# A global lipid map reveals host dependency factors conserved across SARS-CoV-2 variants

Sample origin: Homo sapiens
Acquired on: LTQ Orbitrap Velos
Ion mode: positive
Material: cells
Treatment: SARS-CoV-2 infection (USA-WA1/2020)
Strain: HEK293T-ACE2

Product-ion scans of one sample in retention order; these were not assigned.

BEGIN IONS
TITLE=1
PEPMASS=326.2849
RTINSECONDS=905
138.047 4
145.130 13
161.194 10
165.193 9
174.085 4
183.050 11
189.242 28
194.160 5
196.166 24
197.028 18
199.052 6
207.157 45
221.232 17
223.196 4
225.262 23
236.121 5
239.285 15
242.119 10
251.019 45
256.274 15
262.933 21
265.821 33
267.158 6
268.173 7
283.235 20
285.116 36
298.149 8
309.236 100
END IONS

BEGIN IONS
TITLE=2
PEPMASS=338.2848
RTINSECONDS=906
97.101 1
256.264 1
303.304 2
321.317 2
338.285 100
END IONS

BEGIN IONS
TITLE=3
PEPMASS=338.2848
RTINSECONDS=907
109.059 5
111.092 4
114.130 7
123.140 11
128.157 4
136.108 3
137.162 7
139.065 9
142.102 5
149.143 7
175.089 3
177.118 5
191.197 5
203.116 3
209.188 4
212.222 12
224.171 3
226.213 9
230.213 4
237.283 8
250.251 3
265.258 6
282.317 4
302.262 4
303.326 100
319.679 5
320.391 21
END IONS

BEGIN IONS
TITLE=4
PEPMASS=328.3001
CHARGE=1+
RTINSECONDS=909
327.289 13
327.347 6
327.384 6
328.082 2
328.177 4
328.208 9
328.243 1
328.271 2
328.301 100
328.378 1
328.392 1
END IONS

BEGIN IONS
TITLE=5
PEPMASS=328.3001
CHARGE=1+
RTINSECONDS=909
75.057 16
109.136 29
117.120 39
155.948 22
157.049 21
159.114 10
168.079 28
179.097 8
182.228 10
198.187 18
199.127 17
238.198 12
239.074 29
245.152 9
246.139 21
251.246 18
252.037 8
254.303 27
265.145 9
270.186 10
271.198 39
283.292 77
284.280 7
291.721 10
293.250 58
296.209 15
310.232 100
311.130 81
END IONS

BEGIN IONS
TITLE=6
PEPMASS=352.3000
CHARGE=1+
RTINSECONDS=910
105.116 15
135.071 14
144.056 12
147.145 28
171.222 100
172.124 54
173.136 82
194.114 12
201.148 18
212.238 10
216.239 9
218.135 96
219.179 13
220.219 80
227.152 12
240.252 27
241.111 25
242.275 9
258.954 13
268.247 8
270.253 14
271.305 12
310.217 15
311.276 23
317.369 27
324.357 90
335.343 87
352.301 33
END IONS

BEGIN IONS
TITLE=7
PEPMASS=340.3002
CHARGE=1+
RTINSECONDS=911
339.194 1
339.288 14
339.345 2
340.207 5
340.300 100
340.352 3
340.398 1
END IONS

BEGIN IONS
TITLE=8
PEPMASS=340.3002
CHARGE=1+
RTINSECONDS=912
95.121 29
97.088 10
109.034 12
111.053 7
149.006 12
153.127 8
159.156 10
199.885 10
211.169 26
215.055 15
216.967 7
227.176 11
241.217 15
248.283 14
255.086 8
265.302 50
266.266 25
267.298 22
270.318 15
280.277 42
284.344 24
287.294 12
298.309 13
305.370 34
312.149 34
322.370 100
323.335 72
336.237 8
END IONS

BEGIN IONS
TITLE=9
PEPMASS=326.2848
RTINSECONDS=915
325.273 8
326.103 1
326.191 6
326.254 1
326.285 100
326.344 6
326.378 54
END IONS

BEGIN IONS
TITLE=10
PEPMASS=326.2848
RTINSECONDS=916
123.079 8
132.118 7
135.158 6
174.991 22
178.010 9
182.941 25
188.116 11
196.184 9
197.189 17
200.015 12
224.015 11
224.999 9
251.063 9
254.096 9
256.249 12
257.096 8
266.260 40
267.215 6
268.304 9
273.059 8
281.026 13
290.348 14
291.246 24
308.199 98
309.254 100
312.181 10
314.124 6
320.220 10
END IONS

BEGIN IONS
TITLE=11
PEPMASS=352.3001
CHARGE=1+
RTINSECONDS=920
114.067 8
145.101 10
170.008 16
171.137 52
173.136 36
175.101 9
181.948 15
214.126 20
218.087 27
219.235 9
220.234 61
225.180 21
231.243 14
237.201 18
242.222 9
261.157 15
268.154 9
277.179 14
288.340 8
292.301 9
296.278 21
310.308 11
316.206 15
324.358 16
332.215 14
334.351 65
335.357 100
349.402 11
END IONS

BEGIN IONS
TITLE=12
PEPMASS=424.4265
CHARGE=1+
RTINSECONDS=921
105.139 9
131.045 7
225.134 30
301.166 100
329.324 10
407.442 19
END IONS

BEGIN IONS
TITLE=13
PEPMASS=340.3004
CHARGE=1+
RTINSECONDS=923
339.288 14
339.342 1
340.208 4
340.301 100
340.332 1
340.352 5
340.397 1
END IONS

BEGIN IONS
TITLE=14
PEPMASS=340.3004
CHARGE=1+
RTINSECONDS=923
72.024 3
102.086 4
142.161 3
145.106 4
148.093 5
149.096 14
151.197 9
153.197 15
163.180 10
167.190 7
207.154 4
220.160 4
230.087 5
245.905 3
258.212 6
270.245 21
277.325 3
280.221 39
283.293 5
294.143 7
295.238 5
298.228 13
301.954 9
304.297 31
312.346 4
322.186 100
323.312 68
END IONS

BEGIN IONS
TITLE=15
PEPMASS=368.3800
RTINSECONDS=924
284.332 100
286.304 24
END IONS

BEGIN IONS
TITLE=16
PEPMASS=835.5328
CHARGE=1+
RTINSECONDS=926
649.604 12
650.570 100
737.690 4
776.647 12
817.472 4
END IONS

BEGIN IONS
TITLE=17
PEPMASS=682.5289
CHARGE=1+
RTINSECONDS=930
184.074 100
185.077 29
186.078 14
END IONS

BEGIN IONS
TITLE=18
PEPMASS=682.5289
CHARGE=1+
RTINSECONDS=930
183.976 100
185.008 26
186.010 11
END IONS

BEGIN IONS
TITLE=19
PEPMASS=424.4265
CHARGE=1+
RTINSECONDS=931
105.122 10
131.079 7
158.144 49
225.120 38
301.181 100
329.234 8
406.484 5
407.371 15
END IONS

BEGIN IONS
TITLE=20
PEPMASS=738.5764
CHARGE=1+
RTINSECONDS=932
104.871 4
126.059 3
184.074 100
185.077 26
186.078 10
195.072 3
339.734 3
350.419 3
395.439 4
424.285 5
439.004 4
560.178 3
681.502 4
END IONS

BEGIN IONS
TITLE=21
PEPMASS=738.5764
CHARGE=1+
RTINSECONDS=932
184.070 100
185.075 30
186.087 13
364.261 7
372.817 8
375.330 9
380.298 4
381.367 4
421.236 4
424.405 26
425.296 9
426.455 4
480.185 32
497.544 7
540.595 4
553.549 17
554.916 3
575.519 4
597.662 5
602.373 4
612.552 5
635.362 5
658.710 5
659.553 10
679.478 21
680.583 10
704.774 5
706.597 4
END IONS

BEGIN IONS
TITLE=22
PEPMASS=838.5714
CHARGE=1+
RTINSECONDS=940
184.162 12
258.050 65
299.130 4
324.353 7
327.361 4
393.422 4
480.326 4
514.351 6
522.395 8
544.233 17
581.562 100
603.655 20
624.434 17
625.498 6
671.529 9
702.779 9
733.133 6
737.618 37
740.551 9
759.597 5
761.707 4
779.679 4
781.828 17
820.559 11
END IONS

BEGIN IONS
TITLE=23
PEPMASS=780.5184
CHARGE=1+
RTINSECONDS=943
102.055 21
184.074 100
185.077 11
186.078 5
227.201 6
255.233 3
489.441 3
507.455 5
581.493 7
599.506 4
780.515 4
END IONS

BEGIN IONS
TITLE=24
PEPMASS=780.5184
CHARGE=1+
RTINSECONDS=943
183.997 47
185.020 14
227.230 6
255.263 9
283.209 4
299.677 3
423.381 3
507.502 14
581.486 100
599.726 11
661.497 17
668.624 8
679.560 30
762.631 15
END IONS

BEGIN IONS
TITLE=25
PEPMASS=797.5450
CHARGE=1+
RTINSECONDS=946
311.177 8
312.260 4
314.348 5
451.311 3
612.586 4
623.609 10
624.532 100
739.502 6
779.777 11
780.552 17
END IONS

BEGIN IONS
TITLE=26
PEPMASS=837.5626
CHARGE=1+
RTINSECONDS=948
183.990 16
218.973 20
284.302 11
313.276 10
399.262 8
463.338 9
549.767 43
551.399 9
555.297 16
574.115 9
581.636 8
623.566 100
625.524 11
633.788 14
650.523 26
652.582 94
668.423 10
691.263 10
710.978 9
719.987 37
723.466 14
736.529 39
751.034 33
788.616 15
791.602 22
807.036 15
809.256 17
819.571 43
END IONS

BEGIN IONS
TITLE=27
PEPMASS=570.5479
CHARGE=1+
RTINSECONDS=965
121.105 5
123.031 5
135.037 11
137.014 5
149.046 7
151.116 4
158.149 3
207.222 5
225.135 47
254.232 22
271.192 4
272.237 100
328.300 14
496.486 13
514.420 3
END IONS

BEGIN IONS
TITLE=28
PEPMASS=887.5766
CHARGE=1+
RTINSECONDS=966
269.172 4
341.189 5
412.270 5
521.120 7
535.797 3
543.389 6
568.956 3
569.990 3
570.649 100
597.188 5
598.257 13
599.632 3
625.534 5
626.574 11
627.589 16
644.629 5
701.441 7
702.707 8
762.515 5
764.530 11
786.464 4
829.713 4
849.563 4
868.701 5
869.623 16
871.716 6
END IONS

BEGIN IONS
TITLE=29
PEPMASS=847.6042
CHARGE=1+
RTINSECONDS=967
184.045 24
222.083 11
283.146 26
407.431 27
419.298 13
469.175 13
487.458 24
509.177 25
547.430 13
570.406 19
584.387 16
604.889 18
626.568 32
661.935 17
688.351 10
716.605 12
737.575 16
743.309 100
746.547 33
747.347 11
759.585 25
768.730 13
787.692 37
789.707 62
790.669 11
802.167 31
829.493 45
832.593 29
END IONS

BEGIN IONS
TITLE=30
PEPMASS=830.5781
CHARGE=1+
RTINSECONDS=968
183.980 60
185.018 11
186.045 5
344.425 8
452.712 5
524.378 8
541.367 6
570.452 100
575.767 6
588.552 8
600.384 17
631.507 4
664.600 4
676.850 5
686.924 9
713.635 5
729.604 5
788.669 4
799.065 4
812.512 11
813.294 6
END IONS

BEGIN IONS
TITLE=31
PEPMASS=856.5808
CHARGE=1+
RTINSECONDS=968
184.011 100
185.079 23
186.066 13
258.025 24
283.026 5
285.010 7
571.477 6
572.603 4
599.585 52
671.741 5
755.724 8
820.711 3
838.663 4
END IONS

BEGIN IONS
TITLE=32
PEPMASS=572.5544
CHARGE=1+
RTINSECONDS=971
121.128 6
122.103 4
124.055 4
125.106 5
135.081 14
136.147 5
137.113 7
138.168 4
149.110 10
150.170 6
151.083 6
152.162 4
153.145 5
158.143 5
159.131 4
163.167 5
164.184 4
207.218 5
225.167 55
226.183 45
227.269 8
254.274 19
255.287 23
256.308 5
272.292 88
273.283 100
497.609 14
515.675 5
END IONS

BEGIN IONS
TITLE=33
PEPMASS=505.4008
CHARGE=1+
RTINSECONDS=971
171.045 17
173.015 12
229.044 11
262.910 10
290.100 18
297.310 15
323.189 29
335.281 15
338.278 100
339.276 48
363.211 11
371.167 27
379.119 11
380.178 17
383.181 12
405.833 13
413.822 11
415.361 22
417.511 23
422.469 12
443.911 16
445.542 11
447.498 45
449.444 14
470.514 13
487.406 85
488.363 40
496.765 56
END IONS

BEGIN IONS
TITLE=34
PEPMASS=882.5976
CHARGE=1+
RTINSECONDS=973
257.985 49
624.915 9
625.544 100
626.561 4
781.647 23
857.538 4
864.688 5
869.620 8
END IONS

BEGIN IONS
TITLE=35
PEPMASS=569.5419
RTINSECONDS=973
120.979 3
123.052 8
134.993 11
137.067 4
149.086 6
151.164 4
153.088 5
157.137 5
171.095 5
207.247 6
225.130 53
253.257 24
271.206 100
272.261 4
327.239 20
495.524 15
513.510 5
END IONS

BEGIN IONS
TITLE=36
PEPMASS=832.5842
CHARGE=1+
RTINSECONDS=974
184.081 30
281.205 13
348.414 17
469.167 17
503.195 17
522.428 15
527.430 14
528.169 16
570.718 13
575.573 54
577.163 16
608.390 18
612.537 16
625.684 17
633.419 17
647.603 100
648.699 23
660.604 18
691.551 22
715.552 15
731.583 13
745.481 44
746.333 22
761.453 34
791.564 32
815.008 97
815.860 14
816.651 14
END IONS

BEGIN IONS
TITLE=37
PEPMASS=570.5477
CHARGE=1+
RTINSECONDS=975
121.043 4
123.122 8
125.118 3
135.045 12
136.097 3
137.049 5
149.053 7
150.041 4
151.132 3
163.124 4
172.167 4
207.130 5
225.132 51
226.178 18
254.259 22
255.251 9
272.279 100
273.252 35
328.278 14
329.365 8
496.526 9
497.546 11
515.564 4
END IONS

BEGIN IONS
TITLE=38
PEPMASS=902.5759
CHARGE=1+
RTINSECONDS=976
224.211 60
277.106 16
347.161 17
375.262 29
569.656 16
585.578 9
600.537 4
628.461 100
630.493 47
642.939 25
648.121 40
658.542 17
659.492 36
662.088 57
675.525 30
717.716 23
736.367 35
743.403 61
761.746 15
774.421 7
781.324 8
843.443 71
854.586 20
881.808 11
886.286 64
END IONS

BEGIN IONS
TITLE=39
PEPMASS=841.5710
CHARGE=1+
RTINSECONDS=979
220.954 5
351.272 8
485.167 11
491.343 16
546.562 6
555.172 19
569.500 18
571.427 13
574.139 14
623.658 7
625.344 6
628.669 16
658.298 19
658.962 9
675.355 5
677.783 8
699.890 14
701.383 10
717.584 100
743.630 14
767.411 15
782.608 14
791.794 6
805.637 18
809.501 14
820.189 26
823.550 18
824.587 16
END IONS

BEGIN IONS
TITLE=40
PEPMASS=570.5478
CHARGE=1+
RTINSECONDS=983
121.112 4
123.069 6
135.022 7
137.118 5
149.075 6
151.171 4
163.063 4
172.179 4
207.117 4
225.141 47
254.260 22
271.255 5
272.233 100
328.306 16
371.197 3
496.589 13
END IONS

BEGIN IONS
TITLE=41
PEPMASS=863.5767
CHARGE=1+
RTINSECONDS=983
196.008 4
294.100 17
353.070 5
364.436 5
451.254 10
505.259 5
534.459 11
555.511 9
558.524 22
559.556 18
581.511 4
589.653 24
603.490 6
621.380 10
623.459 7
665.522 4
667.892 4
678.534 100
704.694 10
710.773 5
786.888 4
804.691 13
805.711 14
825.779 9
829.570 7
831.689 16
843.197 5
846.692 7
END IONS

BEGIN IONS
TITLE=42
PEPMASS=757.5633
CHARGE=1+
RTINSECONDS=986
570.474 16
571.523 23
572.519 100
END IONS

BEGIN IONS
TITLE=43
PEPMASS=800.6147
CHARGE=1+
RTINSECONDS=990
92.967 7
105.119 5
124.060 6
133.159 6
139.823 6
146.984 13
151.835 6
169.928 6
184.074 100
216.162 6
259.307 8
263.038 6
321.058 7
322.389 7
359.170 7
558.446 7
570.546 11
573.442 6
600.897 7
617.455 21
END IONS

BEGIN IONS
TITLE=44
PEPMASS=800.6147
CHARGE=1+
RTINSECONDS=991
184.117 17
230.921 39
496.367 17
545.318 4
570.572 61
571.647 100
589.545 3
615.599 8
617.572 10
627.661 9
628.715 4
657.938 5
659.669 4
713.562 4
741.459 93
781.625 3
782.731 11
783.734 8
END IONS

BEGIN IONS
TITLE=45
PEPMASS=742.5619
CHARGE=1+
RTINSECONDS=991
184.008 100
225.075 6
373.313 6
385.273 5
402.002 3
488.275 7
509.271 8
570.690 35
604.537 3
618.544 6
628.074 6
666.665 4
684.863 6
707.627 4
724.523 16
733.940 4
END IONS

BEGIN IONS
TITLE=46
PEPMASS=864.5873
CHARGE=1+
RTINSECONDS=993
251.018 3
258.050 59
281.317 7
324.265 19
490.402 4
566.419 5
589.618 3
607.522 100
608.122 4
644.376 3
678.885 8
679.677 6
762.118 4
763.456 22
806.515 10
END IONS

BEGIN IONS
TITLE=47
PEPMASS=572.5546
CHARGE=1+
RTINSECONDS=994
121.045 8
122.117 4
123.072 7
135.047 11
136.065 9
137.067 7
144.170 4
149.112 7
150.083 7
151.151 7
158.162 6
162.977 4
225.182 42
226.189 40
227.174 8
254.274 17
255.275 23
256.272 6
272.299 79
273.298 100
274.282 23
328.349 10
329.352 21
330.322 4
497.556 16
498.548 11
515.689 5
572.560 26
END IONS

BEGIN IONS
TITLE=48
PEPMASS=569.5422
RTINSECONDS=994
95.085 10
109.101 4
135.117 3
137.098 3
137.898 3
225.221 11
227.928 3
268.087 3
271.289 9
302.094 5
343.117 3
412.277 3
492.830 4
569.543 100
END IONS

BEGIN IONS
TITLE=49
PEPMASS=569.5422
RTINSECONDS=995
123.085 3
125.094 3
126.087 3
135.065 7
137.177 5
149.059 5
151.016 4
153.128 8
165.078 6
177.175 5
183.102 5
207.197 13
225.154 100
271.221 52
272.331 35
326.255 4
327.373 9
449.792 5
495.664 12
496.581 14
513.426 11
514.623 4
551.441 6
END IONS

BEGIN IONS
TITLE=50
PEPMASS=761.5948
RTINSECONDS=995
183.999 13
295.312 3
392.418 8
422.354 6
431.309 4
506.176 3
569.586 4
570.696 29
571.749 7
575.636 9
576.541 100
619.812 9
620.628 44
627.435 5
655.531 6
744.668 11
END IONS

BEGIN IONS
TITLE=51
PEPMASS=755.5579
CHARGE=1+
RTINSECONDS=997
184.074 100
185.078 13
570.549 28
END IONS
